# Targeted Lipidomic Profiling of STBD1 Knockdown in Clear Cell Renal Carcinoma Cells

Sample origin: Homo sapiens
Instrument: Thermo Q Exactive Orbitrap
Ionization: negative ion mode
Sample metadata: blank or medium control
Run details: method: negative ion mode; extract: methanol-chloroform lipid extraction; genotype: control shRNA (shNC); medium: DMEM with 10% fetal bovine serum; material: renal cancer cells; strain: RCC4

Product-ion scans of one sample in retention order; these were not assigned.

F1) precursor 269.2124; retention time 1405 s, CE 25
97.477:220 269.212:999

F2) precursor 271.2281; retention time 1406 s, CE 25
100.064:155 115.872:132 138.909:132 206.068:157 271.228:999

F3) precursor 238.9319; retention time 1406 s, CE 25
95.456:180 97.479:289 102.956:999 148.253:167 170.893:226

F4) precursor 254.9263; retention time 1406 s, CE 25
78.957:90 186.940:999

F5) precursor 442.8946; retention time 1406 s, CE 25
102.955:999 120.936:358 178.169:371 283.129:407

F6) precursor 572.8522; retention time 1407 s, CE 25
83.030:708 119.898:735 123.997:705 164.928:760 267.254:999 333.926:790

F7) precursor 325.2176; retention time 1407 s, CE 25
90.432:177 97.479:431 188.369:183 192.725:196 227.677:175 238.441:180 325.219:999

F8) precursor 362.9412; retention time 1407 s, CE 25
97.480:235 131.049:200 158.977:999 226.967:290

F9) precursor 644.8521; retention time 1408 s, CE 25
108.877:235 127.877:234 163.981:211 304.915:999 310.125:234 339.742:218 351.120:218 367.234:235 578.102:259

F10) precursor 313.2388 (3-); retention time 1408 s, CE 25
75.007:650 91.746:276 97.477:376 114.935:726 129.523:279 170.817:270 244.896:575 248.973:484 255.233:279 313.239:999 506.392:241 545.159:300 575.643:854 922.419:295

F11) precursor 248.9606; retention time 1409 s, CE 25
112.984:999

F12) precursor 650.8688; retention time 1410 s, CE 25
174.955:999 242.943:864 280.130:188 310.932:480 356.994:216 378.920:223 538.411:237 618.637:248

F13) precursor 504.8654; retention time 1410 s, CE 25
79.539:517 100.504:476 164.926:999 174.956:639

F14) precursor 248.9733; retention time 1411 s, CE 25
112.984:9 248.973:999

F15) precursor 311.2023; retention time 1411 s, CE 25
123.949:47 146.960:80 174.955:999 311.199:415

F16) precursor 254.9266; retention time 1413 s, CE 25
78.957:174 186.940:999

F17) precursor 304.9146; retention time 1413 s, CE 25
76.016:89 79.937:77 101.907:85 146.960:206 174.955:999 184.887:92 184.905:82

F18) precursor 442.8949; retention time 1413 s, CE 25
81.633:348 82.579:353 97.476:505 97.481:645 102.955:999 103.298:441 120.014:413 437.445:401

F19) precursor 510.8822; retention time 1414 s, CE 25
79.159:360 97.478:999 102.955:513 114.043:350 158.513:308 184.528:299 215.967:297 291.663:302

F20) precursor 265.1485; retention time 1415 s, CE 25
83.354:143 97.476:162 97.481:174 114.315:178 127.728:144 145.308:151 265.148:999

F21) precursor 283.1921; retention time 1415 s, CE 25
135.822:580 152.092:488 283.193:999

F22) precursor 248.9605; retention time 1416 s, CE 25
112.984:999

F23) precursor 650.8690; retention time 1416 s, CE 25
152.103:190 174.955:825 242.944:999 274.778:201 288.742:179 310.933:375 449.877:216 512.315:211 630.098:216

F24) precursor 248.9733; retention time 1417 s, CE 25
112.984:12 248.973:999

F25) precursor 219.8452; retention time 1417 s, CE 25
92.753:92 97.480:105 130.430:84 219.845:999

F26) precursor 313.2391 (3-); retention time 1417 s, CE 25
75.007:946 80.445:276 96.905:261 97.478:377 102.362:278 114.935:510 133.838:255 244.896:762 248.973:757 291.233:311 313.239:999

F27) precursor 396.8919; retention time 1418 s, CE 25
146.922:999 192.929:989 221.126:557 227.108:596 304.280:541

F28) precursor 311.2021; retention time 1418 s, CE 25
146.960:77 149.097:60 174.955:999 213.964:41 266.207:50

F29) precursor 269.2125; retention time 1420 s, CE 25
115.912:135 269.211:999

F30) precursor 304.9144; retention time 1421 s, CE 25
82.342:83 97.479:224 146.961:222 174.955:999 189.175:84

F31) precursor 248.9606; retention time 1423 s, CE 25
112.984:999

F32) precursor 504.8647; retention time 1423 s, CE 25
81.630:759 97.479:902 164.927:630 174.956:999 232.915:853

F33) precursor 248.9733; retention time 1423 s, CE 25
112.984:12 248.973:999

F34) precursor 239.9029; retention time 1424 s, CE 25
88.160:227 97.481:235 141.643:245 183.912:999

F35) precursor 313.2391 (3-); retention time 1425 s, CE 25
75.007:791 75.674:312 97.478:680 114.934:865 159.707:362 177.477:377 244.898:836 248.972:697 271.282:346 301.218:349 313.239:999 453.987:323 753.425:476

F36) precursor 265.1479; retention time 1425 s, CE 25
80.945:129 85.106:152 219.843:152 265.147:999

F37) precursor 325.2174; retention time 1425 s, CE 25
97.479:291 131.809:146 168.253:118 228.140:142 325.217:999

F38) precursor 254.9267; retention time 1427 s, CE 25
78.957:161 186.940:999 254.927:104

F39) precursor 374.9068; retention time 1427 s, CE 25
97.480:368 102.955:999 112.984:310 225.751:290 234.647:260

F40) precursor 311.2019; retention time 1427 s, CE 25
146.960:80 174.955:999 176.812:42 251.749:52 284.086:42 311.197:326

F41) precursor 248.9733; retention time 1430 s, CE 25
112.984:11 248.973:999

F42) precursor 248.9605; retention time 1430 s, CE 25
112.984:999

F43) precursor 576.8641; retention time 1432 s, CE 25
96.168:218 97.476:513 97.482:448 122.375:249 161.200:224 304.914:999

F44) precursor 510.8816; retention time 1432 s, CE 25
97.481:456 102.955:999 104.100:427 158.494:462 177.595:449 324.271:543 404.552:442

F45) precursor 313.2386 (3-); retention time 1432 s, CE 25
75.007:999 77.454:218 97.477:293 114.935:523 154.044:221 166.235:203 244.898:568 248.973:377 313.238:761 376.946:209 620.372:283

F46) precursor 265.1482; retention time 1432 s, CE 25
97.480:463 127.084:121 238.934:130 265.147:999

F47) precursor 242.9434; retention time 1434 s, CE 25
146.960:284 174.955:999 204.145:37 225.150:46

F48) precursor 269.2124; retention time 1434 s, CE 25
86.000:99 132.998:90 136.965:110 137.142:98 168.015:89 225.223:141 269.212:999

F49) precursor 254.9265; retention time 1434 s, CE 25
84.036:75 94.063:70 95.963:86 133.149:82 143.971:76 164.152:74 186.940:999 224.996:74

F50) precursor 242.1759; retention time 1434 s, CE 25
86.073:102 87.056:115 87.912:136 146.960:214 174.955:999 198.235:112 242.175:600

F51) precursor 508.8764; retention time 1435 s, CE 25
126.078:267 174.956:513 198.875:299 304.914:999 358.225:264 451.412:258 454.174:291

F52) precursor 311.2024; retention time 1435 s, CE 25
96.047:46 146.960:113 174.955:999 237.300:47 311.198:387

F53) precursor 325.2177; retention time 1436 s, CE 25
79.055:163 102.087:154 289.314:154 325.218:999

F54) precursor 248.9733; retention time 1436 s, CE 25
112.984:12 248.973:999

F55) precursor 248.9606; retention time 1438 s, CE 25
112.984:999

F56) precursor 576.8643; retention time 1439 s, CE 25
136.915:333 178.066:351 185.142:356 304.915:999 357.308:380 357.924:364

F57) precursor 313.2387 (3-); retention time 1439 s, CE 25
75.007:962 97.476:355 114.935:999 164.949:253 231.515:272 244.895:588 248.056:244 248.973:672 273.110:284 275.425:254 313.238:527 428.293:304 524.661:294 633.396:288

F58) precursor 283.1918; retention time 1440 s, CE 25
79.562:270 81.085:295 84.833:306 97.480:381 222.465:357 283.192:999
